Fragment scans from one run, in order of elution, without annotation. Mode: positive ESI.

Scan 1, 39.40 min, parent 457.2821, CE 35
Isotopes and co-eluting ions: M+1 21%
155.1288	4
197.0539	38
214.9356	8
281.2029	9
285.0847	50
317.7662	4
350.7482	4
355.2582	15
369.1288	100
428.4313	4
434.9462	4
439.4767	9
440.3277	5
444.3813	4

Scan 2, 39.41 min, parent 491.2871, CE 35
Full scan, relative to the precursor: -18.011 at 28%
207.1573	23
257.2602	81
301.1525	24
322.3052	23
327.2297	27
340.1881	35
343.2674	31
362.3626	27
391.3459	32
425.7210	19
444.9518	44
447.3631	21
455.1325	36
473.1908	100

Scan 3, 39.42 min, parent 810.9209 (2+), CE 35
665.9753	18
680.1046	83
722.6102	15
723.3978	8
727.6961	7
736.2820	100
737.0375	75
788.1044	30
793.0560	10
1065.5042	14
1164.5327	23
1165.5262	12
1221.4307	12
1222.5083	8

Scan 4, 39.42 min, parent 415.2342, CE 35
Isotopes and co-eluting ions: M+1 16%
127.0993	25
197.1166	22
210.8848	36
254.2272	22
299.1258	29
313.1228	100
327.2700	21
347.0679	30
383.8426	27
392.0602	16
396.2792	94
397.2710	47
399.7863	37
404.0842	48

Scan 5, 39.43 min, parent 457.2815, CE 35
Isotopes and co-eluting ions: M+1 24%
134.0613	8
155.1433	13
197.0738	55
280.9995	14
285.0905	62
315.9894	10
350.9701	11
353.3810	7
355.2790	19
369.2030	100
408.2202	9
414.0342	11
422.2911	8
439.6553	36

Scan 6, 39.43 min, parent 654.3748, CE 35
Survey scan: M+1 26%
196.9185	1
281.0958	1
285.1174	86
369.2603	6
455.1598	2
456.2897	23
456.9863	100
474.3876	1
492.1155	6
582.5834	1
600.5181	2
608.1761	2
635.4474	2
636.5619	1

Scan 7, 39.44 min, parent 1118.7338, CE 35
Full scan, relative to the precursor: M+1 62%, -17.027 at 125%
496.2784	22
524.4502	91
647.3574	9
675.2509	76
704.1885	46
918.4500	100
990.4504	50
1100.2942	98

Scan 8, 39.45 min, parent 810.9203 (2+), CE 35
666.0439	26
679.8068	50
680.4568	44
722.6198	24
736.2901	100
736.9731	93
788.1406	29
793.0435	10
794.0341	8
1065.4043	10
1164.4750	28
1165.5140	19
1221.4565	14
1222.5249	7

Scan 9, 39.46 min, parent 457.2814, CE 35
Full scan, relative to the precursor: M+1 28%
137.1579	6
196.9744	42
215.2029	16
281.0961	11
285.1180	54
309.2615	16
355.1387	30
369.0743	100
385.1739	12
394.7375	15
408.4393	15
411.1300	8
426.8183	6
439.7040	18

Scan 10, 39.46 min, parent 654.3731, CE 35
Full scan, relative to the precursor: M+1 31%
280.9191	1
285.2252	87
369.1746	3
456.1141	14
456.8308	100
492.0358	5
573.1713	1
608.3187	1
635.4954	2
636.2576	1

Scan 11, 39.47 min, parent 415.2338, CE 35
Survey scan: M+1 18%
127.1138	21
242.0585	16
254.2533	68
270.8150	13
313.2138	75
327.2999	48
347.0219	31
359.2319	13
366.4091	21
369.0124	21
379.3211	23
396.3540	45
397.3141	100
404.1273	20

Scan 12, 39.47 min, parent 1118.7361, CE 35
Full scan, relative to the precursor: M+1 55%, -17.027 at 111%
430.1652	24
726.0041	65
919.0009	100

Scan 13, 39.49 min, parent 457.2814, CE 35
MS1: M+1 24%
197.1831	43
267.1959	8
281.1585	15
284.9966	59
309.0372	13
317.9207	13
355.2466	14
368.6935	17
369.3032	100
421.3070	8
422.3620	29
428.7008	13
439.4475	24
440.3861	16

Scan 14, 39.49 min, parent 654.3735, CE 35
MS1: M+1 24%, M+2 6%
197.0318	1
280.9158	2
285.2401	100
369.2593	5
442.2494	2
455.4656	3
456.3359	30
457.0555	87
492.1120	7
582.8755	1
600.5113	2
636.5059	1

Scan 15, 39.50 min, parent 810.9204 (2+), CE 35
665.9747	19
679.7915	50
680.4658	45
722.6400	23
727.6811	7
736.2816	100
736.9706	88
788.0530	34
793.7009	10
994.3478	8
1065.4478	12
1164.5087	29
1165.5614	16
1221.4514	11

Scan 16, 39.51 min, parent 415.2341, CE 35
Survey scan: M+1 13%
173.9988	20
210.8618	20
254.2385	37
259.0653	40
271.2711	25
313.3766	23
347.1415	25
347.8762	23
358.8538	23
367.1454	20
383.2797	58
386.3155	31
396.2055	72
397.4100	100

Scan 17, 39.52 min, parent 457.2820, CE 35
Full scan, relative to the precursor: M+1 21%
197.0593	64
228.9534	6
281.1761	8
285.1572	85
308.1331	8
313.1509	8
330.8493	10
338.6833	6
354.2191	11
369.2680	100
412.9005	8
422.6594	13
439.1967	21
440.2345	20

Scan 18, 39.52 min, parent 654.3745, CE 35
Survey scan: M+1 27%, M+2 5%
285.1815	92
369.2140	5
386.9932	1
455.5242	5
456.1799	12
456.8627	100
491.9669	7
582.6641	2
600.9341	1
635.4478	2
636.3127	1

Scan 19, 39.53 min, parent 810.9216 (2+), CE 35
665.8750	10
666.6791	7
680.0661	52
680.9207	7
722.6462	12
727.7806	6
736.5446	100
737.4108	13
788.0679	18
793.0281	8
1065.4497	8
1164.4938	16
1165.5552	9
1221.4915	7

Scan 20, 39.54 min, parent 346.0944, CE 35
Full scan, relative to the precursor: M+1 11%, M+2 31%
277.9565	100
331.1821	2

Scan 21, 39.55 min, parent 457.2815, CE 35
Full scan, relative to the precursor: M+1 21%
197.2003	30
206.9473	8
214.8804	11
243.2781	8
285.1624	46
312.3534	8
350.7721	19
368.6571	41
369.2761	100
376.1039	15
396.8504	14
429.3153	11
439.4436	20
448.5258	9

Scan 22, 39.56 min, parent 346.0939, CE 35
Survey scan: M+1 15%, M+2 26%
277.9553	100

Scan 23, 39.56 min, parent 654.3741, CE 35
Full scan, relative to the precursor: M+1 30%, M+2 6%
285.1872	92
369.2393	5
404.8315	1
442.2699	1
455.1406	2
456.2869	28
456.9808	100
478.2526	1
492.1321	9
622.3389	2
636.0905	3

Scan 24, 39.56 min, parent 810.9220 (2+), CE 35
666.1208	25
679.8108	46
680.4839	44
722.2928	11
722.9048	10
727.6849	8
736.2738	100
736.9808	82
788.1035	33
793.6108	14
1065.4279	13
1164.5275	27
1165.5771	15
1221.4619	13

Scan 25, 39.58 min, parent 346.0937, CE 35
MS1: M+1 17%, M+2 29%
277.9812	100

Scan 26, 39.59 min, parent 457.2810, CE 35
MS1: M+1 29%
169.1353	8
197.0319	31
285.2097	61
295.2550	7
324.2773	10
330.9599	6
369.1768	100
376.8621	19
393.1281	21
412.4126	14
414.4834	16
419.7848	12
423.3623	21
439.4772	47

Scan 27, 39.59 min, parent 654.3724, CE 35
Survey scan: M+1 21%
280.8935	1
285.1739	81
369.1519	6
442.3122	1
456.1451	19
456.8922	100
492.0651	7
608.2088	4
618.4966	2
622.7015	1
635.8504	2
636.7380	2

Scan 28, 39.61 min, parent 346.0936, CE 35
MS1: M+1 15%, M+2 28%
277.9715	100

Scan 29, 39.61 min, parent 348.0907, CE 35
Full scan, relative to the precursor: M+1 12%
279.9753	100

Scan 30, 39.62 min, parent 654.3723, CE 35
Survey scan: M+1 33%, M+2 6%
280.9240	2
285.2294	100
369.0906	8
410.3510	2
442.3928	7
456.3075	42
457.0305	92
492.0176	9
582.5914	4
600.1203	2
608.3887	5
619.3901	2
635.6551	9
636.6925	7

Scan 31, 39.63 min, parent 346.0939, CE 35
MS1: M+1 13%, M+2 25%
277.9756	100

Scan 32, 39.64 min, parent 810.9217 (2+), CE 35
666.0324	13
680.1498	59
722.6055	13
727.6246	5
736.5640	100
737.3880	11
787.7405	8
788.4691	14
793.2079	9
994.3303	4
1065.4498	8
1164.5239	19
1165.5371	9
1221.6255	7

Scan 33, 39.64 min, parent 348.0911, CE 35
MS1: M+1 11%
279.9336	100

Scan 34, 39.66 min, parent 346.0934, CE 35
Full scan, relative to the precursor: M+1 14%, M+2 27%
278.0307	100
330.1784	1
331.2293	2

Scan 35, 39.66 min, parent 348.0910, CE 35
279.9644	100

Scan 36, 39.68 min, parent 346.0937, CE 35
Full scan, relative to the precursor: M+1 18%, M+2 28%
277.9748	100
331.2448	1

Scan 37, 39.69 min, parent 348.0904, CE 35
279.9689	100

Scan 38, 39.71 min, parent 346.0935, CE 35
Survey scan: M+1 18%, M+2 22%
277.9682	100
330.1798	2
331.1613	2

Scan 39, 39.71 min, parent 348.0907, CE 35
279.9764	100

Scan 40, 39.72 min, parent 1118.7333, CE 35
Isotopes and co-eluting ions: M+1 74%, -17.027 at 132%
351.0183	9
485.0689	26
496.3841	21
650.3203	11
741.3557	23
756.6394	29
811.0100	100
874.1449	24
918.6345	25
919.7203	16
1060.1304	26

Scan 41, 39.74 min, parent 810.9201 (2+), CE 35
666.0555	21
679.8353	39
680.5626	41
722.5793	24
736.3172	100
736.9598	76
788.0473	28
793.0609	14
994.4544	7
1065.4425	12
1164.4391	28
1165.5077	20
1221.5089	12
1222.5375	7

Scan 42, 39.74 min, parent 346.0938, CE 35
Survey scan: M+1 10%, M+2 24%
277.9553	100
326.8886	2
330.1646	5
331.1481	4

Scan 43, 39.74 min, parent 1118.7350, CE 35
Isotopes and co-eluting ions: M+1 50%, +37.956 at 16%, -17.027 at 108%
438.9904	25
609.4028	100
629.6769	27
645.1853	25
827.4978	40
939.2152	61
956.5220	29
1085.8606	64
1091.2115	25
1100.3234	38

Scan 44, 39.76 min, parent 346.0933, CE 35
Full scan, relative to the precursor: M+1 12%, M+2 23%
277.9440	100
327.1599	3
328.2392	1
330.1100	2
331.1406	9

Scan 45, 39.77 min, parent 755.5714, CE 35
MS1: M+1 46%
293.1866	25
302.1845	29
353.1127	26
383.4332	44
478.2173	20
495.8002	21
505.4690	23
523.4123	100
572.5789	29
601.0787	20
643.3400	35
649.0677	37
736.4448	21
737.2050	65

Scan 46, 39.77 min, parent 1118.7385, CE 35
485.4717	57
533.4631	30
682.4799	62
806.3596	34
918.4489	100
1007.5518	20
1060.4866	20
1072.5405	49
1097.6344	97
1100.3850	53

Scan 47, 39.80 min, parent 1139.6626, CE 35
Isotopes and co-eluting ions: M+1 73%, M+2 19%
879.4641	1
914.5308	2
1010.5731	4
1053.5922	3
1077.6870	1
1081.5405	100
1082.5858	2
1111.6575	2
1121.5808	40
1122.6670	1

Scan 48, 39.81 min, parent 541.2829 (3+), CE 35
404.8765	1
491.3672	10
497.8769	4
509.6659	9
525.0959	2
525.7603	6
582.8739	2
626.4569	2
680.0786	5
736.5261	100
737.3800	3

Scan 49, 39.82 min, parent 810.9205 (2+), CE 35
666.0689	14
679.7979	23
680.4609	18
722.3844	8
722.9886	6
727.9665	4
736.5516	100
737.4674	8
788.0490	16
793.0656	5
1065.4449	7
1164.4556	16
1165.5063	8
1221.6019	6

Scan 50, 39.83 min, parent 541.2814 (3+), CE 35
456.2247	1
474.6732	1
482.1413	2
491.3445	14
497.9160	3
509.7121	9
525.5484	8
529.4024	1
582.7838	2
626.3270	1
680.0767	4
736.5397	100
737.4266	2
808.4020	1

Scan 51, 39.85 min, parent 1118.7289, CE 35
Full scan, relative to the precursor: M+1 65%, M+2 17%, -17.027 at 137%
353.3980	40
595.2730	40
621.3765	24
660.6089	41
665.0221	43
733.0370	72
743.2842	24
805.5025	12
838.1664	8
873.5428	49
917.1892	27
919.5292	100
1013.5109	10
1075.9186	10

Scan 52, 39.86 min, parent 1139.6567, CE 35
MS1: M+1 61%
914.4526	1
1010.4651	4
1053.5811	3
1081.5317	100
1082.5033	3
1111.6632	3
1121.5896	38
1122.6091	1

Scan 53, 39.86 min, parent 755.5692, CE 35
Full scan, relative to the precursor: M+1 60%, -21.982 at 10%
327.1011	19
385.0831	21
387.8630	100
390.1904	18
397.2660	37
442.5172	16
477.2868	16
499.3359	32
518.6321	23
582.1872	16
589.5320	20
639.3044	49
651.6124	25
739.3527	28

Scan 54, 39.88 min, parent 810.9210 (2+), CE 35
665.7704	8
666.5311	8
680.0363	48
680.9339	5
722.6094	16
736.6297	100
737.4470	9
787.8271	12
788.5076	11
793.1743	9
1065.3831	10
1164.4967	16
1165.4225	9
1221.4863	8

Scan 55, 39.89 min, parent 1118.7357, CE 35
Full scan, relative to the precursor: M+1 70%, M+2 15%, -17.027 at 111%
360.8710	35
530.1126	98
682.5099	39
813.4420	74
918.7367	79
1016.0497	55
1030.0764	100

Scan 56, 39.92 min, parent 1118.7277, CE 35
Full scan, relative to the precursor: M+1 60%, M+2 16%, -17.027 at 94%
348.0914	76
372.1102	52
396.8978	77
609.3468	38
664.5370	68
819.4355	100
874.2323	45
883.0845	38
923.3488	30
1075.3157	79
1100.6001	50

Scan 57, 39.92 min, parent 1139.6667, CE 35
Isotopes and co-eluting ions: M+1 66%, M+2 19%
879.4572	1
914.4315	2
1010.5010	4
1053.5831	3
1081.5342	100
1082.6383	3
1111.5477	3
1121.5959	38
1122.6829	1

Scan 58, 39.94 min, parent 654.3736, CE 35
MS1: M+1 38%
285.1797	83
369.2528	4
442.3347	1
456.7890	100
491.9913	6
608.3909	2
619.0057	2
635.5205	3
636.4951	3

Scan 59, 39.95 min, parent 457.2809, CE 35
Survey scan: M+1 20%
196.8660	50
257.0935	8
281.0079	15
285.1361	92
301.2387	8
314.7329	22
316.0787	53
369.2232	100
376.8545	11
396.2047	16
427.8043	12
435.9362	14
439.1670	83
440.4583	12

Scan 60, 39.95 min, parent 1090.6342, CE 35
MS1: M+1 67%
419.3989	6
449.1397	6
485.2170	20
496.1973	14
518.2803	6
553.5009	6
578.3787	6
609.1913	27
610.3871	100
692.9241	7
948.6256	5
974.6272	8
1030.4219	10
1072.9382	8

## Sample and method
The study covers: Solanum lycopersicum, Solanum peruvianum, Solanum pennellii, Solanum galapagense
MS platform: LTQ-FT (Thermo Fisher Scientific)
Run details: tissue: fruit; cultivar: LA0716; organism: Solanum pennellii
Project: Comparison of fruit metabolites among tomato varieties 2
